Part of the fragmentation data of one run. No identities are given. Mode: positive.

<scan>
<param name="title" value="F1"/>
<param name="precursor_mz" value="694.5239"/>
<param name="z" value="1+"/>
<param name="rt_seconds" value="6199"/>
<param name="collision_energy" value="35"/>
<x>627.474 545.388 505.348 628.516 645.420 546.384 609.485 663.440 610.571 506.448 646.569 353.379 676.417 664.520 351.342 349.329 527.440 517.515 677.557</x>
<rel_int>100 74 40 34 34 28 18 15 11 10 9 8 7 6 6 5 4 4 4</rel_int>
</scan>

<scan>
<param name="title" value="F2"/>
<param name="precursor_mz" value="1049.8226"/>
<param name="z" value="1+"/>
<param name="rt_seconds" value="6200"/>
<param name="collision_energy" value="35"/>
<x>711.515 767.570 693.631 655.688 975.682 1031.935 459.247 603.657</x>
<rel_int>100 60 28 22 8 5 5 4</rel_int>
</scan>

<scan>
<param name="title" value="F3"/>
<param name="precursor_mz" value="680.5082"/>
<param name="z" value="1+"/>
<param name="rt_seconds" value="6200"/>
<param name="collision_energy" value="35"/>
<x>425.469 665.432 571.609 651.057 369.350 629.490 664.294 663.622 253.152 370.409 355.104 607.552 636.277 585.365 628.154 583.940 325.354 446.400 646.383 614.584 367.360 332.969 647.233 331.293 570.760 489.532 341.154 611.624 526.528 507.612 615.572 317.149 474.581 283.072 377.378 349.309</x>
<rel_int>100 90 66 57 54 52 49 48 40 40 39 37 34 31 30 29 28 28 27 27 26 25 25 25 24 22 21 19 19 18 17 16 15 15 14 13</rel_int>
</scan>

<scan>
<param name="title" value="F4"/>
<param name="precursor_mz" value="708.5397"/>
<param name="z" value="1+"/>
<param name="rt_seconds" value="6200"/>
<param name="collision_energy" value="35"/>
<x>545.423 627.653 505.317 645.471 609.492 627.036 663.610 641.567 659.438 690.430 689.512 353.377 595.446 607.420 591.608 662.910 644.581 351.376 658.566 535.618 409.401 369.239 276.968 459.525 529.783</x>
<rel_int>100 84 35 27 26 24 14 13 12 12 12 10 7 7 6 6 5 5 5 5 5 5 5 4 4</rel_int>
</scan>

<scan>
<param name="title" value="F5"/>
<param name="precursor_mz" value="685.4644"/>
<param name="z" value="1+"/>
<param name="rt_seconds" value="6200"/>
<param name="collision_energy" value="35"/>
<x>599.437 571.438 585.466 391.300 600.484 667.524 373.352 545.511 668.548 317.306 586.486 333.353 559.490 392.347 546.444 334.800 601.585 572.444 597.608 573.558 389.367 547.496 640.551 649.733 587.580 575.696 375.408 318.366 336.414</x>
<rel_int>100 49 46 38 37 29 28 23 23 19 19 16 16 15 15 14 13 13 12 10 10 8 7 7 7 7 5 5 5</rel_int>
</scan>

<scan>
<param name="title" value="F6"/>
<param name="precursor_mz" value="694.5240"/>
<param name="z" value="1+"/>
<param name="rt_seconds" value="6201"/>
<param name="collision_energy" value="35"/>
<x>627.477 545.433 628.548 546.452 645.448 505.423 609.535 610.679 646.378 664.483 506.413 663.295 353.391 676.478 527.482 349.308 532.571 351.232 557.470</x>
<rel_int>100 84 70 51 40 35 26 18 16 14 14 10 9 9 6 6 6 5 5</rel_int>
</scan>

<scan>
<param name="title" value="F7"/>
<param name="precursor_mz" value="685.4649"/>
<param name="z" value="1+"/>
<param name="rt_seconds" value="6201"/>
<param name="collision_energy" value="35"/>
<x>599.638 585.462 571.435 545.488 667.572 335.301 391.299 559.644 333.253 373.367 389.410 572.421 317.308 597.664 598.882 586.553 546.499 601.583 575.415 573.469 405.407 319.049 576.148 529.459</x>
<rel_int>100 76 63 51 39 31 27 27 23 21 20 14 14 13 11 9 8 7 6 6 5 4 4 4</rel_int>
</scan>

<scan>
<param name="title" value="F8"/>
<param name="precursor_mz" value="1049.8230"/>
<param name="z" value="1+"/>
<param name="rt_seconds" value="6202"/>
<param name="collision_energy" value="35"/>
<x>711.549 767.571 693.607 655.671 749.473 459.357 975.761</x>
<rel_int>100 58 29 26 8 7 5</rel_int>
</scan>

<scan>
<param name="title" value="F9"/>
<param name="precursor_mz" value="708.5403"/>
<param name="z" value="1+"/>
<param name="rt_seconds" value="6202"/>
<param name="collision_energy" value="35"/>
<x>545.495 627.420 645.503 505.393 659.498 609.487 663.563 351.137 425.431 527.217 369.270 677.327 595.449 641.799 353.208 541.432 658.557 691.389 509.404 655.677 689.889</x>
<rel_int>100 98 35 31 15 14 13 12 10 8 8 8 7 7 7 5 5 5 4 4 4</rel_int>
</scan>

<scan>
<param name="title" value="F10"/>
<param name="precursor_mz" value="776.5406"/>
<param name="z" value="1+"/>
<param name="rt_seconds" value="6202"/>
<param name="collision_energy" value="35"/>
<x>545.471 758.479 627.441 759.175 645.661 614.098 479.993 686.952 281.096 722.403 388.377 519.363 727.344 272.139 741.459 654.980 464.502 505.284 310.724 740.778 732.502 744.370 404.258</x>
<rel_int>100 86 21 19 15 13 12 11 11 11 11 10 10 10 9 9 9 7 6 6 5 5 5</rel_int>
</scan>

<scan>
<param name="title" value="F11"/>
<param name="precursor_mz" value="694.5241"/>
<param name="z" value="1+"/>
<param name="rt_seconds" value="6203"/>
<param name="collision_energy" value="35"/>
<x>627.461 545.335 628.525 546.498 645.467 505.369 609.464 646.605 506.376 663.443 610.460 528.478 676.429 527.523 353.270 664.372 351.421 644.806 257.239 349.322 507.153</x>
<rel_int>100 87 57 41 32 28 22 20 11 11 8 6 6 6 6 5 5 4 4 4 4</rel_int>
</scan>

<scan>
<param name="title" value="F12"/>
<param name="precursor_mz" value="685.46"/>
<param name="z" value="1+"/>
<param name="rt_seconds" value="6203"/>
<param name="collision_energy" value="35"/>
<x>599.479 585.517 571.482 391.319 335.385 545.513 667.550 389.258 317.290 373.228 333.325 559.464 668.536 575.373 597.515 521.445 573.552 586.585 600.417 557.469 601.586 572.524 631.486 351.386 641.632 546.624</x>
<rel_int>100 73 66 44 39 36 33 28 23 20 19 19 10 10 10 10 9 9 8 8 8 7 7 5 5 4</rel_int>
</scan>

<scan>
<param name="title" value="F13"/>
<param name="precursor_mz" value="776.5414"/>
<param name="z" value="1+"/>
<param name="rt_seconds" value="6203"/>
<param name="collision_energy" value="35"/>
<x>758.371 545.441 627.549 351.391 505.290 759.230 740.577 609.269 760.710 716.493 688.596 717.701 655.260 509.617 645.342 689.808</x>
<rel_int>100 83 74 16 10 7 7 7 6 6 5 5 5 5 4 4</rel_int>
</scan>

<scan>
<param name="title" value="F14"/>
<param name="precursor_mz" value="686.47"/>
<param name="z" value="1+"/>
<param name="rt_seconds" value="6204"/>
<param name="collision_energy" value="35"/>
<x>599.558 585.513 391.378 545.573 571.474 335.163 373.239 600.489 667.608 572.482 389.321 317.302 559.387 668.576 546.615 333.301 586.463 597.657 598.447 669.724 560.549 392.321 375.342 374.386 587.236 604.312 601.394 319.338 602.387 636.443 336.007 574.411 390.155</x>
<rel_int>100 75 59 56 50 40 40 37 31 29 29 24 23 19 18 16 13 13 12 11 11 11 8 8 7 7 7 7 6 5 5 4 4</rel_int>
</scan>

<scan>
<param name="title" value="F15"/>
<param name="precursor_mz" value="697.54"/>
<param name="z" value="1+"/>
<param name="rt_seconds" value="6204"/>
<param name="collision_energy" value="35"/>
<x>629.535 630.632 611.573 647.479 612.468 529.468 648.457 547.566 530.501 507.361 490.342 548.544 546.467 489.429 335.310 353.260 679.100 491.685 666.432 679.769 531.485 532.461 518.667 351.238 510.741 563.695 355.221 508.480 438.446 385.330 651.615 515.487 517.467 471.468 477.255 584.021</x>
<rel_int>100 72 38 35 33 30 26 25 17 13 12 12 12 11 10 9 9 8 8 8 7 7 7 7 7 7 6 5 5 5 4 4 4 4 4 4</rel_int>
</scan>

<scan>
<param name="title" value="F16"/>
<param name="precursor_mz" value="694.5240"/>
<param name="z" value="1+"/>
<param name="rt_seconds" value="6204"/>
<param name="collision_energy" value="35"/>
<x>545.385 627.536 505.341 645.520 609.586 663.368 351.405 527.250 523.210 353.303 676.432</x>
<rel_int>100 96 38 26 16 10 10 5 5 4 4</rel_int>
</scan>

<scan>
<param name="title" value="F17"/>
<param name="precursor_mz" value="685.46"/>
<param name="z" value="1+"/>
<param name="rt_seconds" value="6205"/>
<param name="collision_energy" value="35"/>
<x>599.531 585.519 545.507 667.541 391.332 571.538 373.244 335.290 389.413 317.274 333.280 572.601 641.637 559.679 546.626 597.562 600.463 601.588 639.590 375.327 557.546 560.552</x>
<rel_int>100 63 55 47 42 40 37 33 26 20 16 14 12 11 9 8 7 7 6 5 4 4</rel_int>
</scan>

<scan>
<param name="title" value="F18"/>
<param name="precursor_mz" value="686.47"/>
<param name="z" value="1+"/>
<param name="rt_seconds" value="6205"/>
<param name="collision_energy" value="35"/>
<x>599.480 335.265 585.509 391.435 571.476 667.566 545.542 389.249 373.400 317.328 333.232 600.587 668.680 572.484 586.536 559.512 573.598 546.536 392.366 334.253 597.356 336.271 374.345 557.177 560.481 669.627 601.626 375.241 376.369 319.298 318.129 602.562</x>
<rel_int>100 71 61 51 45 37 36 33 28 26 26 26 24 20 18 15 11 11 10 9 8 8 8 8 7 7 6 6 6 5 5 4</rel_int>
</scan>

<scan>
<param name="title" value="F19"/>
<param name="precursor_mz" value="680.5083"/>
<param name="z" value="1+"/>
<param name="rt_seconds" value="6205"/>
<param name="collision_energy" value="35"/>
<x>425.321 662.743 663.628 628.652 367.185 650.041 369.390 507.746 613.871 664.519 646.117 610.519 368.780 651.458 342.311 403.409 570.469 618.425 623.560 350.417 665.663 546.016 595.375 620.189 344.989 520.288 483.561 593.350 573.302 310.384 556.556 574.628 284.230 629.540 518.587 566.873</x>
<rel_int>100 74 72 42 36 35 35 34 29 27 22 21 18 15 15 15 14 14 13 13 12 11 11 10 10 10 10 10 9 9 9 9 8 8 8 8</rel_int>
</scan>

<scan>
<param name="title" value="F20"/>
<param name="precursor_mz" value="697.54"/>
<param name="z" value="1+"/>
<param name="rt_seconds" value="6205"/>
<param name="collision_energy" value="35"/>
<x>630.609 629.479 612.551 647.525 529.449 648.466 547.500 611.582 679.352 490.349 548.528 353.419 530.530 334.893 532.505 489.538 546.545 507.409 666.394 385.380 531.606 508.423 336.136 608.260 491.404 678.284 460.501 646.812 653.463 517.499 680.190 350.266 545.589 578.904 354.433 533.709</x>
<rel_int>100 78 44 43 35 33 32 30 18 13 13 13 12 12 10 10 10 10 9 8 7 7 7 6 6 6 6 6 6 6 5 5 5 5 5 5</rel_int>
</scan>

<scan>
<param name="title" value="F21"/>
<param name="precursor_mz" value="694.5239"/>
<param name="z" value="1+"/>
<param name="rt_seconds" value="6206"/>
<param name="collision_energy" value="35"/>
<x>627.515 545.488 505.416 645.538 609.672 663.482 626.848 351.401 644.529 527.522 353.365 676.313</x>
<rel_int>100 90 32 29 23 10 9 6 6 5 5 5</rel_int>
</scan>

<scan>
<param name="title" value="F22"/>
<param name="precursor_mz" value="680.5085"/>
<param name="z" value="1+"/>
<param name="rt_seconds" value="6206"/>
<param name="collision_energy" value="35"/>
<x>627.353 367.268 662.596 612.483 645.089 661.473 423.340 341.372 630.718 613.444 609.658 645.773 545.447 631.489 323.380 606.145 425.500 599.653 594.673 368.370 398.369 507.577 342.351 663.735 424.520 275.300 517.381 377.364 363.271 397.173 293.851 484.207 649.552 664.750 566.190 298.201</x>
<rel_int>100 62 52 50 50 46 43 34 28 24 23 23 19 19 15 14 14 13 12 12 12 12 10 10 9 9 9 8 8 8 7 7 7 7 6 6</rel_int>
</scan>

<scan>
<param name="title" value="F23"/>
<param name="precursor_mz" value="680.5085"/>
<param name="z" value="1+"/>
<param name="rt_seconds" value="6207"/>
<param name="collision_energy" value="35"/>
<x>663.670 369.194 628.483 425.420 662.971 367.274 646.048 625.701 424.414 606.684 611.965 631.111 613.666 632.075 507.512 645.081 567.163 563.471 493.862 594.054 259.169 649.481 650.317 646.754 562.522 286.716 381.467 387.354 596.597 599.490 614.795 626.758 516.135 561.208 446.972 534.283</x>
<rel_int>100 85 77 57 50 38 33 32 31 27 23 23 22 22 19 19 19 18 16 16 15 15 15 14 14 13 13 13 12 12 11 10 10 9 9 9</rel_int>
</scan>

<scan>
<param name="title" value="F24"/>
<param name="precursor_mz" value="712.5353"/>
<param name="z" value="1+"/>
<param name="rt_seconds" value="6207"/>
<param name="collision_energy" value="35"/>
<x>645.550 693.675 627.490 694.610 663.549 630.551 644.569 265.243 459.356 351.152 662.506 609.551 531.434 612.499 529.515 563.523 648.230 548.372 367.017 491.438 353.390 681.396 505.468 631.754 545.436 655.636 293.165 547.480 530.421 433.504 533.398 507.360 613.647 656.708 383.398 617.423</x>
<rel_int>100 53 50 37 35 26 23 21 20 16 16 15 12 12 11 10 10 9 9 9 9 9 8 8 8 8 7 7 7 6 6 5 5 5 5 5</rel_int>
</scan>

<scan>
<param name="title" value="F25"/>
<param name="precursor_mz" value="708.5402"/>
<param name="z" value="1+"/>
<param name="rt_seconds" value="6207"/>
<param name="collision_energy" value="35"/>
<x>627.447 545.470 628.517 546.475 505.315 646.568 645.326 506.415 664.427 691.483 659.449 609.658 642.092 690.738 353.240 531.539 522.824 610.575 365.354 524.128 596.290 409.077 527.326 623.812 660.513 677.485 663.341 599.574 532.533 397.465 520.371 672.873 351.368 255.315 488.829 451.385</x>
<rel_int>100 93 71 64 47 33 31 27 26 23 16 13 11 11 10 10 9 9 9 9 9 8 8 7 7 7 7 7 7 7 7 6 6 5 5 5</rel_int>
</scan>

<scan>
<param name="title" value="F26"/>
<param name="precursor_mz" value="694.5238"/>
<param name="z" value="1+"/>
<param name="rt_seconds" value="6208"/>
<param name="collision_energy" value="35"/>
<x>627.496 545.399 505.438 645.495 609.479 663.432 527.464 353.346 644.488 349.373 351.371 563.264 489.464</x>
<rel_int>100 92 37 22 12 10 8 8 6 5 5 5 4</rel_int>
</scan>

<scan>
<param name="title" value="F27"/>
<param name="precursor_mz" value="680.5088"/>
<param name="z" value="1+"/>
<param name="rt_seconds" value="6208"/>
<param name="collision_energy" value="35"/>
<x>367.308 645.470 612.543 627.472 631.634 613.526 662.510 661.558 423.383 425.480 369.354 630.700 649.156 644.573 368.189 341.160 609.462 507.461 663.420 517.730 616.628 545.406 595.506 323.369 349.325 294.770 598.523 594.728 274.068 476.371 397.101 596.615 557.596 642.815 606.486 579.221</x>
<rel_int>100 83 74 58 50 49 45 45 38 30 29 27 21 19 18 16 16 15 15 14 14 13 13 12 11 11 10 9 9 9 9 8 8 8 8 8</rel_int>
</scan>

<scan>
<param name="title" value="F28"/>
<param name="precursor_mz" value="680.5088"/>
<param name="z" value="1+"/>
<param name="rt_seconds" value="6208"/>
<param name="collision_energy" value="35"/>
<x>369.299 425.488 628.259 663.485 646.509 367.378 631.636 662.495 645.329 507.660 512.528 368.191 593.402 628.996 610.678 407.785 351.334 623.601 313.309 329.312 594.421 603.381 506.484 650.208 437.321 554.589 536.716 567.367 423.423 438.245 546.489 501.787 613.741 632.559 379.265 552.273</x>
<rel_int>100 55 47 46 32 30 29 25 19 17 16 14 14 14 13 13 12 12 11 10 10 10 9 9 9 8 8 8 8 8 8 7 7 7 7 7</rel_int>
</scan>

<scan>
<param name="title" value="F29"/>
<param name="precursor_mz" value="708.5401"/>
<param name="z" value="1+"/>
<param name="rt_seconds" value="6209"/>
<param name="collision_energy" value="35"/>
<x>627.484 545.434 505.327 628.469 546.460 645.403 690.687 351.238 663.319 609.615 506.444 646.412 641.540 610.524 353.422 659.325 523.230 527.370 664.485 544.787 369.345 275.312 555.492</x>
<rel_int>100 81 52 44 34 25 14 14 12 12 11 7 7 6 6 6 6 5 5 5 5 4 4</rel_int>
</scan>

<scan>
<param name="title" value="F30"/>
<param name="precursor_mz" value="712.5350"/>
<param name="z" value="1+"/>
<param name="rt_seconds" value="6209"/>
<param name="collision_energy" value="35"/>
<x>645.446 627.331 663.544 644.609 630.515 693.662 547.485 631.424 681.266 531.516 265.181 459.475 522.584 491.465 505.312 544.750 507.470 545.518 659.314 517.327 295.225 333.275 527.426 269.193 587.571 590.977 694.571 493.477 529.538 609.515 555.850 452.423 471.578 383.680 532.486 321.278</x>
<rel_int>100 87 65 64 49 40 36 34 22 21 21 20 19 19 18 17 15 14 14 14 13 13 12 11 11 11 11 10 9 9 9 8 8 8 8 8</rel_int>
</scan>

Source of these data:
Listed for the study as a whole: food metagenome, blank sample
MS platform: LTQ-FT (Thermo Fisher Scientific)
Run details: food: Pork hum; organism: food metagenome
Study: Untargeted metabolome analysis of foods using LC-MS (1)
